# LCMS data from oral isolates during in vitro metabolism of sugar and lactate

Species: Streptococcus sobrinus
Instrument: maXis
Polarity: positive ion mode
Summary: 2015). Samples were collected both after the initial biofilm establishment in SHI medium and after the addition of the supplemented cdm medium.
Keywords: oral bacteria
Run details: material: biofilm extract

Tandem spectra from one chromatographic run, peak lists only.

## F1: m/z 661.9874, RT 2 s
415.947 9.7; 480.894 9.9; 532.025 11.5; 535.713 10.8; 547.612 8.3;
559.759 13.8; 575.248 15.3; 600.765 8.8; 603.696 6.8; 614.763 10.4;
621.993 9.3; 622.346 11.7; 625.861 11.7; 632.835 5.4; 634.423 6.1;
640.785 5.4; 648.628 6.3; 659.597 9.9; 659.984 100.0; 660.118 8.1;
661.983 8.1

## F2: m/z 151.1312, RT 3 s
104.010 11.9; 111.005 6.4; 117.067 6.2; 120.081 17.0; 121.087 16.5;
121.164 4.8; 123.097 7.4; 128.948 7.4; 132.004 15.1; 132.928 6.6;
133.087 8.8; 134.096 25.8; 135.104 100.0; 136.106 29.7; 136.853 5.6;
141.100 7.1; 148.109 10.4; 151.131 16.2

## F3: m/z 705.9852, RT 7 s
311.244 7.8; 384.960 10.3; 391.966 5.9; 396.807 8.3; 485.912 8.7;
496.906 9.0; 562.011 5.4; 582.017 7.4; 602.017 20.6; 602.498 8.2;
613.342 5.2; 621.824 11.3; 622.047 8.5; 623.815 3.8; 629.185 7.4;
630.979 7.8; 637.970 8.8; 644.009 100.0; 644.826 9.3; 644.927 5.4;
645.021 16.5; 645.084 6.2; 646.012 11.3; 647.027 7.0; 650.291 6.9;
652.282 4.7; 662.769 7.4; 663.174 6.5; 685.988 5.9; 704.153 7.8;
705.979 40.0

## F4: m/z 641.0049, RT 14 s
126.994 13.7; 177.022 12.5; 338.276 15.4; 373.205 17.5; 387.182 20.4;
403.048 25.0; 459.205 11.7; 468.480 11.7; 475.983 17.9; 481.243 15.8;
517.994 21.3; 538.014 12.9; 540.019 12.9; 557.327 16.7; 579.067 18.8;
582.021 19.6; 599.970 17.1; 602.015 58.3; 603.006 19.6; 622.012 17.9;
637.982 22.9; 641.002 100.0

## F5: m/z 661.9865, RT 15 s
112.897 10.5; 116.893 8.8; 122.925 11.5; 162.952 9.1; 186.906 8.8;
190.908 12.8; 203.052 10.6; 216.921 9.0; 219.025 9.0; 226.950 9.3;
242.932 13.4; 243.935 8.8; 244.869 9.9; 254.894 14.3; 259.907 9.0;
260.036 9.7; 286.846 16.6; 312.893 8.8; 314.014 10.3; 323.901 9.7;
329.885 8.8; 336.832 9.1; 338.853 9.1; 365.099 8.7; 412.796 9.3;
446.884 9.0; 464.813 10.5; 468.877 9.6; 499.839 9.7; 526.672 10.2;
526.933 8.8; 612.815 9.0; 622.765 10.8; 624.831 8.8; 659.985 100.0;
661.983 24.5

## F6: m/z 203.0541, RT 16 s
139.083 2.0; 143.035 2.1; 164.930 11.1; 186.067 2.9; 187.127 3.0;
201.043 1.8; 203.053 100.0

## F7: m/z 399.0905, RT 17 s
98.921 12.0; 149.989 9.9; 160.035 19.8; 162.047 18.6; 162.949 10.1;
163.051 12.2; 164.931 20.2; 166.972 9.5; 177.056 11.8; 178.947 12.0;
180.905 100.0; 181.217 15.8; 182.904 9.9; 192.032 10.6; 196.884 16.0;
202.893 11.4; 216.886 9.5; 216.918 36.9; 217.066 14.3; 219.025 46.6;
219.069 11.2; 219.989 9.9; 220.030 29.7; 220.068 18.6; 221.016 10.1;
221.070 9.5; 222.862 10.6; 229.075 12.5; 280.843 12.0; 284.853 9.7;
284.884 10.1; 303.093 10.3; 319.009 11.0; 322.838 11.4; 323.164 11.6;
397.131 19.0

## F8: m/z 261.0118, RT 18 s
96.920 8.5; 98.982 18.6; 101.068 8.9; 110.069 10.7; 111.011 7.8;
118.087 25.2; 124.934 7.3; 135.001 9.0; 136.116 6.8; 139.036 10.6;
140.070 18.4; 142.946 14.5; 145.046 18.6; 147.175 7.0; 150.977 8.7;
155.042 9.0; 164.025 8.0; 164.928 100.0; 171.019 10.0; 173.128 8.3;
184.087 8.7; 191.106 7.3; 199.114 7.7; 200.073 9.2; 203.050 10.4;
213.118 8.9; 216.142 7.5; 217.003 6.8; 224.874 11.4; 227.112 8.0;
229.029 23.5; 243.047 26.4; 244.892 20.6; 246.082 9.7; 259.046 8.7;
259.134 7.7

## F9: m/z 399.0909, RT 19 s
127.994 9.6; 142.947 16.9; 144.989 10.7; 150.974 9.4; 152.083 11.9;
158.924 17.2; 162.052 10.2; 164.931 12.1; 166.027 10.2; 166.954 9.4;
169.093 10.1; 175.003 10.2; 180.903 95.4; 182.898 13.5; 202.071 10.4;
203.053 44.1; 205.056 24.0; 207.014 10.9; 217.032 69.8; 217.067 18.3;
218.025 10.7; 218.880 11.6; 219.025 100.0; 220.044 11.1; 225.028 16.2;
248.024 9.9; 261.057 9.4; 262.904 12.4; 277.144 12.9; 279.062 10.7;
280.097 18.2; 304.064 9.8; 306.874 9.4; 340.884 10.4; 358.753 11.4;
366.930 9.8

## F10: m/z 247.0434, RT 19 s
100.016 11.5; 112.087 9.1; 115.039 12.2; 118.086 63.6; 119.094 17.6;
120.067 9.7; 126.024 10.6; 130.100 16.6; 131.118 9.9; 135.004 19.9;
137.070 8.8; 146.019 10.8; 148.075 11.0; 152.982 10.2; 159.030 11.7;
165.075 9.3; 182.043 11.2; 186.017 9.3; 187.140 10.4; 188.089 11.5;
196.991 10.2; 199.123 10.8; 200.084 11.2; 202.014 9.0; 203.057 15.9;
204.058 26.3; 206.057 8.8; 217.020 9.7; 219.013 9.7; 228.067 9.9;
228.978 9.3; 229.034 19.2; 230.039 10.1; 230.133 9.9; 245.136 10.8;
247.043 100.0

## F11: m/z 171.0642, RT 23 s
94.063 6.7; 101.074 7.1; 106.066 6.7; 108.043 7.8; 109.048 6.2;
110.977 7.0; 112.988 5.1; 123.070 8.4; 124.074 9.9; 125.074 6.7;
126.024 6.7; 126.087 7.5; 129.022 7.6; 130.048 5.0; 134.060 94.6;
134.165 3.5; 135.063 10.6; 136.023 9.1; 141.021 5.7; 141.064 7.4;
143.078 6.8; 144.981 6.7; 151.083 6.1; 152.031 5.3; 152.070 100.0;
153.017 7.3; 153.072 23.2; 153.813 3.4; 154.077 6.3; 154.126 8.2;
155.010 7.3; 155.124 3.4; 156.986 10.0; 169.059 6.3; 169.114 4.3;
171.063 61.7

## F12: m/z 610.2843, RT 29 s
139.088 10.4; 142.051 10.9; 155.082 15.9; 171.074 18.2; 181.030 11.1;
189.085 25.5; 196.118 11.7; 235.006 9.6; 240.139 9.9; 243.006 10.4;
243.106 12.2; 244.123 14.7; 273.017 9.6; 286.138 47.4; 287.131 10.1;
297.148 10.4; 316.132 11.1; 321.109 12.6; 321.819 9.8; 329.111 10.7;
344.971 10.1; 356.011 11.7; 374.039 10.2; 392.679 11.2; 405.917 13.4;
410.141 17.7; 428.979 10.2; 446.154 10.9; 465.027 10.6; 481.146 12.2;
514.073 9.9; 521.332 12.1; 538.087 9.9; 553.259 19.0; 604.223 11.1;
610.282 100.0

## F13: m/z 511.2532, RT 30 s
143.035 15.6; 143.073 13.4; 171.026 14.0; 189.037 12.9; 189.086 13.1;
200.980 14.7; 230.015 12.9; 244.128 20.0; 245.021 12.7; 257.908 12.5;
258.990 16.5; 269.066 13.4; 271.153 14.0; 277.044 13.4; 279.102 14.0;
285.004 15.1; 290.083 16.3; 290.134 14.0; 309.984 13.6; 315.945 12.7;
330.991 16.5; 358.681 14.5; 365.068 12.9; 369.190 14.5; 380.966 12.9;
382.084 12.9; 393.034 14.0; 397.188 14.9; 398.156 12.7; 405.164 15.8;
409.168 16.5; 428.105 13.8; 440.681 13.6; 463.676 13.4; 469.207 14.7;
511.247 100.0

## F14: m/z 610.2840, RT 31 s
86.057 9.2; 125.072 10.1; 127.086 27.3; 143.083 9.6; 155.082 32.8;
156.090 8.1; 181.099 8.4; 189.086 18.8; 200.929 10.2; 217.008 10.2;
244.133 8.6; 250.115 8.6; 252.137 9.3; 267.889 8.6; 268.119 9.6;
285.074 8.4; 286.138 26.3; 301.149 10.7; 311.036 10.1; 316.056 10.1;
325.146 12.5; 326.161 8.2; 332.986 8.7; 347.122 8.2; 363.013 14.4;
415.670 9.2; 422.131 9.5; 429.102 10.1; 456.534 11.0; 460.083 10.4;
463.020 10.7; 471.223 8.6; 483.546 9.8; 553.256 9.9; 559.184 9.3;
610.285 100.0

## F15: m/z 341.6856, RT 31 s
96.048 34.4; 101.072 37.4; 127.061 35.4; 129.065 30.2; 153.103 30.8;
155.080 48.7; 156.087 59.0; 160.063 34.9; 162.974 37.4; 169.098 32.8;
178.018 32.3; 187.105 100.0; 192.070 29.7; 198.089 29.7; 217.047 38.0;
225.062 29.7; 227.094 33.4; 243.143 31.3; 244.126 46.2; 255.140 46.7;
276.044 38.5; 278.159 64.6; 284.970 33.9; 286.141 34.4; 295.036 30.2;
301.034 29.7; 304.042 31.3; 306.165 95.4; 310.819 32.3; 313.058 39.0;
321.095 33.9; 322.059 30.2; 324.180 29.7; 329.194 55.4; 333.156 39.0;
341.683 53.3

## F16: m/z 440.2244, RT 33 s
112.089 10.4; 116.070 12.4; 133.084 11.4; 152.062 10.0; 153.066 10.7;
159.098 10.2; 181.051 10.0; 184.955 10.4; 193.111 10.4; 212.941 10.7;
225.920 9.8; 251.064 11.7; 255.144 15.2; 264.107 11.1; 288.184 11.9;
291.114 11.1; 298.051 10.7; 300.106 11.2; 310.110 11.1; 315.167 16.7;
320.161 10.4; 330.083 12.6; 334.029 12.1; 334.178 11.7; 354.178 12.8;
360.156 11.2; 363.127 10.4; 377.681 11.1; 381.675 10.9; 383.201 10.4;
385.148 10.2; 394.986 11.7; 422.208 9.8; 424.928 9.8; 433.106 11.6;
440.224 100.0

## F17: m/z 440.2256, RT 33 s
95.062 7.0; 127.087 7.2; 129.106 8.8; 140.083 7.0; 148.979 7.2;
173.092 12.2; 185.085 7.7; 188.110 7.1; 190.075 8.4; 204.064 7.0;
213.121 7.1; 230.157 7.0; 237.132 7.1; 243.044 9.9; 255.144 7.1;
269.046 7.2; 278.168 7.9; 281.163 8.1; 285.098 9.4; 287.070 7.1;
312.108 7.3; 315.165 10.1; 318.118 9.5; 325.162 7.6; 334.168 8.5;
337.095 7.6; 353.020 7.8; 354.175 8.3; 361.188 7.9; 391.195 10.9;
398.200 7.4; 403.483 7.8; 423.200 7.9; 425.213 7.7; 438.199 7.4;
440.223 100.0

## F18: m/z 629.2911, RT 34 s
141.104 52.9; 143.079 44.6; 155.077 52.1; 167.998 45.4; 171.077 99.1;
171.109 58.7; 188.012 46.3; 191.081 47.9; 211.112 50.4; 228.093 48.8;
263.105 76.0; 266.120 51.2; 269.134 50.4; 274.146 52.9; 311.103 48.8;
331.166 75.2; 332.115 58.7; 339.165 51.2; 368.189 52.9; 369.184 45.4;
371.001 47.9; 382.160 47.9; 388.178 88.4; 391.178 52.1; 408.110 63.6;
428.179 47.9; 448.035 45.4; 450.152 47.1; 476.578 47.9; 477.177 45.4;
486.056 50.4; 501.224 100.0; 502.237 81.0; 531.253 52.1; 558.911 50.4;
568.821 47.9

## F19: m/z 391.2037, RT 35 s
121.065 14.8; 129.024 14.3; 133.093 14.8; 143.077 24.3; 147.115 15.7;
148.065 16.2; 149.024 30.7; 156.966 16.4; 170.106 15.5; 171.071 15.2;
191.026 16.7; 211.101 15.7; 213.118 15.0; 224.024 16.0; 228.098 21.9;
230.151 15.7; 255.146 18.8; 279.045 14.8; 312.166 23.6; 313.100 15.2;
317.783 18.8; 320.177 15.7; 320.681 17.1; 321.169 15.2; 329.126 16.7;
330.197 22.9; 334.180 100.0; 334.680 40.9; 348.001 14.5; 355.957 14.5;
380.191 22.1; 382.197 17.1; 384.143 14.5; 384.207 14.8; 384.706 21.7;
391.200 28.8

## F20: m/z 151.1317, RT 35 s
93.070 3.0; 96.093 2.9; 103.056 5.0; 104.006 2.5; 107.050 3.2;
107.075 4.7; 110.977 3.5; 118.926 3.6; 119.052 4.3; 119.067 3.9;
120.081 13.3; 122.059 3.8; 124.019 4.5; 124.044 2.7; 128.961 3.3;
128.981 2.2; 132.005 3.2; 134.096 44.4; 135.104 100.0; 136.108 22.3;
148.889 2.1; 151.131 13.9

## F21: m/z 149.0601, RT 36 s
94.061 5.8; 98.032 5.5; 101.062 3.8; 101.076 2.4; 103.055 10.5;
104.057 6.3; 106.064 8.4; 107.073 5.6; 108.049 5.9; 120.080 12.6;
121.091 3.9; 122.092 3.1; 123.097 4.7; 130.048 8.1; 131.049 5.2;
132.003 4.5; 132.078 5.0; 133.070 2.9; 134.095 13.9; 135.064 4.4;
135.104 100.0; 136.048 5.0; 136.106 13.8; 138.087 4.9; 138.171 2.5;
149.062 4.5

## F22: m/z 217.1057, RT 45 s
94.069 5.9; 96.042 6.2; 103.039 11.5; 110.975 9.7; 123.099 6.4;
124.992 8.0; 126.013 11.0; 126.978 9.1; 127.007 10.4; 127.092 14.9;
128.983 10.9; 135.089 7.2; 137.004 6.2; 138.054 11.8; 141.963 8.5;
155.067 8.6; 158.992 9.1; 159.033 8.9; 163.017 9.7; 165.004 10.4;
169.165 10.1; 171.969 9.9; 172.126 6.9; 172.960 5.9; 174.992 10.7;
175.023 8.1; 175.991 9.7; 183.113 9.6; 184.098 12.0; 193.032 9.1;
193.053 10.2; 197.091 18.5; 198.099 10.2; 200.092 7.7; 211.008 7.5;
217.104 100.0

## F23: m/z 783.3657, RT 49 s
127.082 22.8; 132.071 12.7; 155.081 16.4; 173.092 12.1; 228.090 12.7;
229.086 13.4; 240.136 12.9; 285.155 13.6; 319.113 11.8; 329.136 13.2;
331.951 12.1; 356.077 13.8; 365.132 13.8; 374.782 13.8; 408.178 12.3;
425.909 13.8; 429.195 12.5; 457.202 13.2; 469.207 13.8; 483.229 12.7;
484.128 14.9; 484.224 12.7; 511.266 17.1; 515.577 12.7; 521.205 14.5;
523.065 13.6; 541.244 20.0; 561.187 18.0; 575.261 12.7; 597.218 13.2;
610.210 13.8; 612.282 13.2; 622.017 18.0; 624.650 15.4; 654.112 12.3;
783.357 100.0

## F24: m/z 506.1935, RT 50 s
113.069 20.7; 114.074 11.7; 129.101 11.7; 136.039 12.9; 138.057 11.0;
143.081 15.1; 143.121 14.3; 153.098 13.3; 161.075 11.9; 166.068 13.9;
169.134 12.5; 171.076 19.6; 201.116 12.3; 207.092 14.3; 266.113 10.8;
289.071 14.5; 299.038 11.0; 302.067 11.7; 302.124 12.9; 314.048 13.5;
318.129 100.0; 319.130 53.4; 320.097 11.7; 368.143 12.5; 372.981 11.5;
397.188 11.9; 407.097 10.8; 415.107 12.7; 463.084 13.7; 480.238 13.1;
480.731 13.3; 486.148 11.0; 488.156 13.7; 504.154 11.0; 504.266 12.1;
506.186 15.7

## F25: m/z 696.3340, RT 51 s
155.079 28.8; 169.059 12.7; 171.074 10.8; 184.108 10.6; 193.031 12.5;
226.117 23.3; 238.117 13.3; 269.167 10.6; 270.930 11.7; 282.152 11.0;
318.119 17.6; 323.070 11.7; 332.176 11.2; 355.151 12.9; 355.177 15.1;
356.062 13.1; 363.085 14.8; 372.183 11.0; 383.205 12.9; 387.183 11.7;
401.993 11.9; 403.967 13.3; 422.102 11.9; 429.204 11.7; 439.245 10.6;
446.116 15.5; 460.113 10.6; 471.231 10.6; 542.249 15.1; 561.198 19.7;
567.236 10.4; 579.263 12.3; 609.709 14.2; 639.309 16.1; 693.293 11.0;
696.329 100.0

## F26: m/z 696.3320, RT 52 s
126.055 17.4; 127.086 12.8; 139.088 9.0; 155.076 11.4; 169.095 7.0;
171.075 14.1; 226.121 9.4; 227.127 7.1; 240.136 7.5; 250.119 13.7;
268.137 8.3; 283.139 7.3; 335.099 7.4; 372.187 18.1; 373.182 8.1;
390.033 7.1; 414.171 11.0; 415.208 7.1; 429.201 7.5; 455.276 7.3;
471.211 10.3; 475.991 7.5; 483.051 7.8; 542.248 10.6; 544.263 7.3;
547.136 9.0; 547.210 11.8; 551.266 7.3; 563.182 8.2; 567.071 8.6;
572.467 10.1; 587.174 7.7; 592.229 7.1; 622.027 9.8; 639.318 9.4;
696.326 100.0

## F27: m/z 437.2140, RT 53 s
94.044 15.8; 111.078 16.1; 114.057 16.6; 136.074 19.1; 141.068 30.4;
143.083 30.2; 153.100 20.6; 155.084 15.1; 155.114 17.1; 156.076 42.0;
163.088 15.8; 168.067 17.8; 186.093 18.3; 197.131 16.6; 203.102 38.2;
228.075 15.1; 247.156 21.1; 250.117 14.8; 251.133 14.8; 253.080 14.8;
297.063 15.6; 304.143 17.3; 321.204 15.6; 330.065 14.8; 350.169 15.8;
355.148 18.1; 355.673 16.8; 361.154 15.1; 363.085 16.1; 374.116 17.6;
379.067 15.8; 384.187 16.6; 391.203 18.6; 419.200 15.1; 427.159 16.8;
437.216 100.0

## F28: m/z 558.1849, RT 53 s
113.021 9.2; 125.021 14.9; 168.065 19.7; 173.095 12.5; 203.107 7.8;
210.093 10.4; 226.066 23.2; 228.109 9.9; 244.078 45.5; 250.069 38.5;
268.080 22.3; 284.045 10.6; 288.120 8.8; 318.116 31.4; 340.099 100.0;
341.109 10.4; 356.066 10.8; 358.176 8.1; 374.073 8.6; 388.112 10.5;
395.484 7.6; 400.186 22.8; 411.102 7.1; 416.076 9.2; 434.092 13.0;
438.162 7.2; 460.146 11.2; 468.143 7.1; 471.150 11.2; 472.070 7.2;
489.166 47.2; 489.494 7.3; 508.251 7.2; 518.256 7.1; 543.178 7.5;
556.269 14.2

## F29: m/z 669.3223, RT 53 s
127.088 13.0; 155.082 14.7; 156.083 13.0; 168.061 17.4; 171.078 13.0;
210.003 12.8; 226.116 17.2; 244.132 25.8; 266.114 16.4; 268.130 12.6;
282.142 12.2; 283.139 12.6; 301.146 12.0; 339.162 17.0; 356.063 15.3;
359.182 12.2; 361.165 15.9; 393.903 12.8; 414.194 40.3; 415.207 13.4;
419.086 11.9; 422.204 12.4; 425.228 12.2; 463.204 12.0; 511.245 59.3;
512.253 15.1; 513.278 13.4; 525.466 13.6; 533.687 12.2; 539.990 16.4;
568.277 12.4; 577.154 50.1; 622.025 36.9; 633.230 16.6; 667.819 22.9;
669.321 100.0

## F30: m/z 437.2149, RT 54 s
102.057 12.7; 110.071 13.6; 136.073 14.6; 156.076 21.7; 162.081 15.7;
169.056 14.3; 171.112 13.6; 172.102 13.4; 175.121 13.9; 187.069 21.3;
195.041 12.7; 203.101 16.4; 204.087 12.9; 204.113 13.9; 209.917 15.5;
213.115 14.6; 227.100 15.0; 284.100 13.9; 285.068 12.7; 289.077 13.4;
294.858 12.5; 296.106 12.7; 301.141 15.7; 326.172 17.1; 339.221 13.4;
356.193 15.0; 363.025 14.1; 363.135 13.6; 371.047 14.1; 371.127 14.8;
374.189 12.9; 391.111 18.7; 396.181 12.9; 398.669 13.2; 435.660 13.6;
437.211 100.0

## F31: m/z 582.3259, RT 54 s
129.102 21.5; 139.085 6.3; 143.078 5.6; 154.072 6.3; 176.078 7.4;
187.104 12.5; 195.074 7.5; 215.140 14.6; 216.137 10.5; 222.092 6.0;
240.132 9.7; 244.084 6.0; 244.168 5.5; 270.154 6.3; 290.056 6.0;
318.117 8.1; 319.951 6.6; 322.080 8.9; 335.212 6.1; 349.971 5.5;
352.100 5.5; 352.168 6.0; 358.191 6.4; 377.113 5.8; 418.166 5.7;
419.131 5.7; 422.092 7.7; 439.512 5.7; 480.081 6.8; 483.747 5.6;
494.579 6.7; 503.140 5.9; 503.587 5.9; 506.131 5.9; 523.142 5.9;
582.321 100.0

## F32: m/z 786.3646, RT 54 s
173.109 9.8; 177.006 9.6; 186.120 10.7; 216.133 12.0; 234.108 9.8;
269.112 10.0; 284.128 9.3; 292.008 10.2; 300.120 11.7; 311.166 22.8;
318.123 11.5; 327.143 9.6; 331.159 40.0; 339.162 24.8; 374.208 10.7;
378.180 9.8; 396.173 12.4; 414.203 11.5; 427.097 10.7; 434.083 10.0;
453.138 10.2; 489.216 11.1; 501.233 46.1; 502.222 18.9; 526.329 10.9;
539.209 12.4; 561.182 19.1; 575.266 11.1; 577.160 14.1; 584.573 13.7;
622.040 18.2; 644.002 11.5; 652.983 10.9; 674.062 11.7; 683.337 9.6;
786.358 100.0

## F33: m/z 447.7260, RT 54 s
143.082 24.3; 143.117 21.2; 145.063 9.5; 169.064 11.6; 171.072 32.2;
182.097 9.6; 183.116 9.5; 187.069 10.7; 189.092 13.8; 205.026 9.9;
214.133 9.5; 215.142 10.1; 227.127 10.1; 241.124 10.1; 244.128 13.8;
245.108 10.5; 258.103 15.0; 260.118 13.4; 263.160 10.1; 276.118 100.0;
277.119 29.7; 307.027 10.4; 315.139 10.1; 316.777 11.6; 331.035 9.8;
345.133 11.3; 359.650 9.8; 374.697 9.9; 384.196 11.3; 401.198 10.2;
437.670 11.3; 439.124 12.6; 439.174 10.2; 445.232 9.9; 446.220 21.8;
447.732 17.2

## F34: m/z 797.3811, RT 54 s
197.133 10.4; 204.096 10.2; 244.131 20.4; 253.143 12.5; 260.128 11.2;
301.161 10.6; 302.151 11.5; 328.159 12.5; 353.023 10.6; 361.918 12.1;
398.201 21.0; 402.065 11.9; 413.248 11.7; 436.214 12.7; 437.220 10.2;
439.203 11.0; 475.089 10.2; 491.746 10.8; 532.253 13.4; 536.030 11.2;
544.243 19.1; 561.184 20.8; 562.195 10.2; 576.192 10.4; 576.560 11.7;
602.009 14.2; 608.653 13.2; 622.012 10.6; 636.780 11.3; 639.326 27.0;
640.283 11.3; 669.309 10.4; 682.984 10.4; 719.305 13.8; 757.931 10.4;
797.374 100.0

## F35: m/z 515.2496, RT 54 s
104.049 17.7; 116.073 14.2; 127.087 13.4; 129.100 14.4; 136.090 18.1;
141.098 13.4; 168.064 13.4; 182.014 13.4; 183.016 14.7; 185.085 14.2;
188.116 23.7; 211.138 13.1; 227.142 14.7; 286.136 23.7; 287.130 23.3;
301.149 21.1; 302.132 100.0; 303.139 26.5; 320.119 13.4; 323.127 14.0;
338.184 13.8; 351.007 15.1; 351.164 13.8; 352.132 16.6; 354.112 14.0;
366.091 13.4; 394.049 16.2; 401.032 15.7; 411.203 14.2; 455.132 13.8;
456.074 13.4; 467.119 15.1; 469.716 14.4; 497.222 18.3; 513.263 31.7;
515.250 25.0

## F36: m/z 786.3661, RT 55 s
127.088 13.9; 131.081 13.7; 168.067 13.0; 169.090 22.6; 171.075 13.7;
257.056 12.6; 268.123 22.8; 283.142 12.3; 300.112 17.6; 311.165 22.8;
313.148 14.2; 331.161 22.1; 332.164 36.5; 339.166 22.6; 370.165 25.1;
444.193 12.6; 460.164 13.7; 465.172 14.6; 469.328 13.0; 483.213 14.2;
500.675 14.6; 501.226 49.8; 501.265 21.9; 502.234 18.5; 534.041 15.3;
539.200 12.8; 564.008 13.7; 595.177 13.2; 613.080 16.0; 618.072 13.5;
629.110 18.3; 647.365 13.5; 672.631 12.8; 784.280 12.6; 784.385 15.8;
786.358 100.0

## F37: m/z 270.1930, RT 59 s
98.057 6.0; 110.065 5.3; 117.056 5.9; 137.075 5.5; 138.053 5.7;
138.125 7.8; 141.099 6.0; 151.992 5.5; 159.002 5.3; 159.113 6.3;
164.005 5.3; 165.138 8.7; 166.073 5.5; 166.117 5.3; 168.062 22.7;
171.062 6.9; 176.054 6.6; 177.953 5.4; 178.046 6.4; 183.030 6.1;
183.147 15.4; 184.149 9.4; 185.009 5.3; 189.018 6.0; 195.111 6.4;
198.940 5.3; 211.037 5.7; 211.145 24.1; 212.142 13.5; 219.024 7.0;
234.910 5.6; 244.966 5.8; 248.095 6.1; 252.052 6.2; 253.165 11.2;
270.191 100.0

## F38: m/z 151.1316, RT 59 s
92.047 4.3; 105.062 6.5; 107.071 2.2; 107.087 5.7; 110.007 4.7;
110.973 3.0; 119.018 4.2; 119.074 4.7; 120.079 18.6; 122.094 4.2;
123.006 4.6; 132.005 5.2; 134.096 35.6; 134.953 4.1; 135.029 4.5;
135.050 6.4; 135.104 100.0; 135.133 5.9; 136.110 6.1; 137.167 2.3;
140.983 6.1; 149.025 5.0; 151.130 18.1

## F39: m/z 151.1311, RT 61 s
95.044 3.1; 107.073 3.1; 108.090 4.1; 119.062 4.8; 120.081 11.4;
121.085 4.1; 122.094 4.4; 129.018 3.0; 129.058 5.1; 131.069 3.4;
132.005 3.3; 134.096 39.1; 135.103 100.0; 136.107 15.6; 137.023 5.2;
148.108 4.5; 151.129 26.1

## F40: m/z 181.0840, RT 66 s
95.048 9.7; 97.970 11.9; 97.994 11.7; 100.926 11.7; 101.950 10.5;
108.988 5.9; 113.966 13.7; 116.983 7.9; 123.044 23.2; 123.081 10.3;
125.025 12.5; 128.986 11.7; 136.002 11.9; 139.999 11.5; 141.956 11.5;
142.897 11.5; 143.974 8.9; 150.975 11.3; 152.953 10.7; 154.940 10.1;
157.970 8.9; 158.977 11.5; 159.966 19.2; 171.039 14.1; 181.083 100.0
